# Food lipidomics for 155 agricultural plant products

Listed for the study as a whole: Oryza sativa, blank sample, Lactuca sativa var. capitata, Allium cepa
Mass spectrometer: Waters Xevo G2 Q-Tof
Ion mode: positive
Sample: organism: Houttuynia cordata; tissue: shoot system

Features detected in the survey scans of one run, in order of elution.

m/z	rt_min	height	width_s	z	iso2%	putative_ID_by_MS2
1264.990	6.41	6.1e3	6	1	-
809.699	6.41	4.9e3	8	1	-
739.623	6.45	2.6e5	8	1	15
797.678	6.45	2.2e4	13	1	-
1495.265	6.45	1.9e4	6	1	61
872.731	6.45	5.7e3	17	-	-
784.678	6.45	5.0e3	19	-	-
1479.246	6.45	4.5e3	8	-	-
552.433	6.45	3.9e3	15	-	-
597.524	6.45	3.8e3	10	-	-
1086.835	6.45	3.5e3	13	-	-
771.656	6.48	1.1e4	10	1	-
800.686	6.48	5.1e3	37	-	-
656.599	6.52	5.2e3	6	-	-
1463.986	6.52	3.2e3	12	-	-
757.633	6.55	9.0e4	10	1	16
1214.969	6.55	1.2e4	8	1	-
815.690	6.55	1.0e4	15	1	-
817.714	6.55	4.9e3	8	-	-
567.474	6.55	4.1e3	10	-	-
856.682	6.55	3.5e3	8	-	-
844.718	6.55	3.4e3	16	-	-
589.519	6.59	6.4e4	6	1	-
547.507	6.59	9.4e3	6	-	-
937.783	6.59	9.4e3	10	-	-
954.817	6.59	7.3e3	12	-	-
599.540	6.59	2.7e3	15	-	-
771.679	6.62	1.8e4	7	-	-
795.686	6.62	1.4e4	11	1	-
337.310	6.62	1.3e4	9	1	-
841.726	6.62	1.2e4	11	1	24
1240.983	6.62	1.2e4	9	1	34
782.646	6.62	6.1e3	13	1	-
823.714	6.62	5.9e3	9	1	-
712.632	6.62	5.4e3	9	1	-
1266.992	6.62	5.4e3	12	1	-
728.656	6.62	5.1e3	9	-	-
673.615	6.62	4.3e3	13	1	-
773.690	6.62	2.9e3	16	1	-
753.640	6.66	9.5e4	14	1	17
860.733	6.66	2.1e4	10	1	18
811.692	6.66	1.0e4	8	1	-
756.662	6.66	3.3e3	11	-	-
862.759	6.66	2.9e3	12	-	-
900.769	6.66	2.5e3	14	1	-
886.749	6.70	9.5e3	10	1	-
1228.987	6.70	3.9e3	8	1	-
541.460	6.70	2.5e3	12	1	-
697.620	6.73	7.1e3	18	-	-
710.627	6.73	2.9e3	14	-	-
729.674	6.73	2.7e3	18	-	-
684.613	6.75	6.0e3	7	-	-
1135.850	6.75	5.0e3	14	1	-
361.310	6.79	3.4e4	8	1	4
771.651	6.79	2.6e4	6	1	-
698.611	6.79	2.0e4	9	1	-
749.637	6.79	6.0e3	17	-	-
1152.866	6.79	4.5e3	8	1	-
1464.995	6.79	3.9e3	12	1	-
951.804	6.79	2.8e3	8	-	-
1255.975	6.79	2.7e3	12	-	-
783.687	6.82	4.0e3	12	-	-
750.631	6.82	3.8e3	12	-	-
809.699	6.82	3.0e3	8	1	-
855.743	6.82	2.8e3	14	1	-
829.704	6.82	2.5e3	12	1	-
749.618	6.82	2.5e3	11	-	-
725.643	6.85	3.0e4	10	1	17
742.671	6.85	1.4e4	6	1	-
1243.000	6.85	1.1e4	8	1	30
1238.970	6.85	2.5e3	8	1	-
1280.992	6.85	2.5e3	14	-	-
767.652	6.89	1.7e5	9	1	18
825.706	6.89	2.1e4	9	1	-
1552.332	6.89	8.7e3	11	-	-
812.703	6.89	5.1e3	11	-	-
588.528	6.89	2.6e3	7	1	-
864.628	6.91	1.2e4	7	-	-
1269.011	6.91	5.1e3	8	1	-
800.678	6.91	3.2e3	12	-	-
574.557	6.91	2.8e3	7	-	-
684.626	6.96	6.2e4	5	1	12
667.600	6.96	4.3e4	8	1	13
965.818	6.96	6.0e3	10	1	24
982.841	6.96	5.2e3	10	-	-
375.325	6.96	5.0e3	8	-	-
726.666	6.96	4.6e3	7	-	-
785.663	6.99	6.0e4	8	1	17
843.719	6.99	5.1e3	10	1	-
844.733	6.99	4.3e3	11	-	-
712.629	6.99	3.6e3	10	-	-
1467.007	6.99	2.5e3	11	1	-
799.699	7.02	6.9e3	8	-	-
753.669	7.02	6.1e3	7	1	16
823.714	7.02	4.3e3	9	1	-
1256.994	7.02	3.8e3	10	1	-
843.727	7.02	3.4e3	11	-	-
715.624	7.02	3.2e3	8	-	-
739.655	7.05	8.4e3	8	-	-
800.722	7.05	3.6e3	12	1	-
757.683	7.05	3.2e3	8	-	-
541.459	7.05	3.1e3	8	1	-
941.653	7.05	2.9e3	8	1	-
365.340	7.07	5.1e3	8	-	-
535.429	7.07	4.1e3	21	-	-
592.608	7.07	3.3e3	6	-	-
888.771	7.07	3.0e3	9	1	-
701.649	7.07	2.7e3	11	-	-
781.670	7.09	5.6e4	11	1	17
839.723	7.09	7.0e3	4	-	-
840.728	7.09	6.7e3	6	1	25
1214.969	7.09	2.7e3	10	-	-
812.653	7.11	4.8e4	6	1	-
197.080	7.11	4.7e3	6	-	-
901.525	7.11	3.1e3	6	-	-
698.583	7.11	2.7e3	8	-	-
389.340	7.12	8.9e3	9	1	5
737.642	7.12	3.9e3	6	-	-
903.528	7.12	2.5e3	8	-	-
1271.024	7.15	4.6e3	10	1	-
890.721	7.18	1.8e5	7	1	22
932.761	7.18	1.1e4	8	1	-
980.809	7.18	1.0e4	14	1	33
931.749	7.18	9.9e3	7	-	-
967.831	7.18	4.1e3	14	-	-
918.758	7.18	3.3e3	10	-	-
799.681	7.21	1.4e4	8	1	16
681.615	7.21	9.1e3	6	1	-
745.594	7.21	2.5e3	14	1	-
726.638	7.24	2.3e4	7	1	13
698.657	7.24	9.7e3	8	-	-
852.710	7.24	3.5e3	7	-	-
753.672	7.26	1.0e4	7	1	16
770.697	7.26	7.2e3	4	1	13
788.712	7.26	2.8e3	4	1	-
966.825	7.28	6.8e3	13	-	-
715.623	7.29	5.3e3	6	1	-
795.684	7.30	6.2e4	6	1	16
853.735	7.30	7.6e3	9	-	-
854.746	7.30	7.2e3	4	1	22
827.720	7.33	2.7e3	2	-	-
866.720	7.34	6.5e3	7	1	-
993.849	7.34	2.8e3	8	-	-
654.580	7.36	5.8e3	8	1	18
1285.017	7.36	2.6e3	11	1	31
712.657	7.39	4.5e4	8	1	15
616.564	7.39	4.0e4	7	1	-	C40H74NO3+
813.693	7.39	1.5e4	10	1	-
911.766	7.39	7.9e3	5	1	-
599.538	7.39	7.7e3	7	-	-
657.591	7.39	5.1e3	7	-	-
1243.000	7.39	2.6e3	8	1	30
695.630	7.42	2.7e4	7	1	-
967.821	7.42	3.1e3	9	-	-
892.735	7.46	1.8e5	7	1	22	TG 54:8, C57H94O6 [M+NH4]+
934.772	7.46	1.3e4	9	1	-
933.764	7.46	1.3e4	7	-	-	C59H101N2O6+
920.773	7.46	3.5e3	9	-	-
809.700	7.49	1.7e4	13	1	20
361.309	7.49	1.2e4	20	1	-
855.731	7.49	2.7e3	8	-	-
619.637	7.54	1.5e4	6	1	-
994.848	7.54	3.8e3	15	-	-
918.753	7.56	4.6e3	11	1	-
880.736	7.56	3.3e3	6	1	-
1008.833	7.58	5.7e3	17	1	-
925.785	7.58	3.4e3	5	-	-
630.579	7.59	3.0e4	6	1	11	C41H76NO3+
613.554	7.59	8.9e3	6	1	10
709.646	7.59	6.4e3	7	-	-
671.605	7.59	5.9e3	5	-	-
536.435	7.62	5.9e4	19	-	-
726.675	7.62	1.7e4	4	-	-
710.650	7.62	4.9e3	6	-	-
827.713	7.62	4.8e3	8	1	22
537.440	7.65	4.8e4	13	1	5
754.665	7.65	1.3e4	8	1	15
535.427	7.65	6.1e3	10	-	-
581.431	7.65	5.3e3	9	1	15
744.656	7.65	2.7e3	7	1	-
868.730	7.68	1.1e5	7	1	24	TG 52:6, C55H94O6 [M+NH4]+
823.712	7.68	1.4e4	7	1	18
909.759	7.68	8.9e3	8	1	-
781.701	7.68	4.9e3	12	1	-
694.609	7.70	7.5e3	5	1	-
798.726	7.70	2.7e3	10	-	-
764.633	7.70	2.6e3	12	-	-
1010.831	7.70	2.5e3	17	-	-
894.746	7.73	1.6e5	8	1	22	C57H100NO6+
936.781	7.73	1.1e4	6	1	18
935.773	7.73	1.0e4	8	-	-
922.782	7.73	2.9e3	9	-	-
923.781	7.73	2.8e3	14	-	-
939.791	7.76	6.2e3	12	1	23
880.712	7.80	4.8e4	7	1	23
740.685	7.80	2.0e4	7	1	-
723.661	7.80	8.5e3	9	1	18
922.746	7.80	6.7e3	9	-	-
920.772	7.80	6.2e3	14	-	-
766.644	7.84	4.8e5	7	1	18
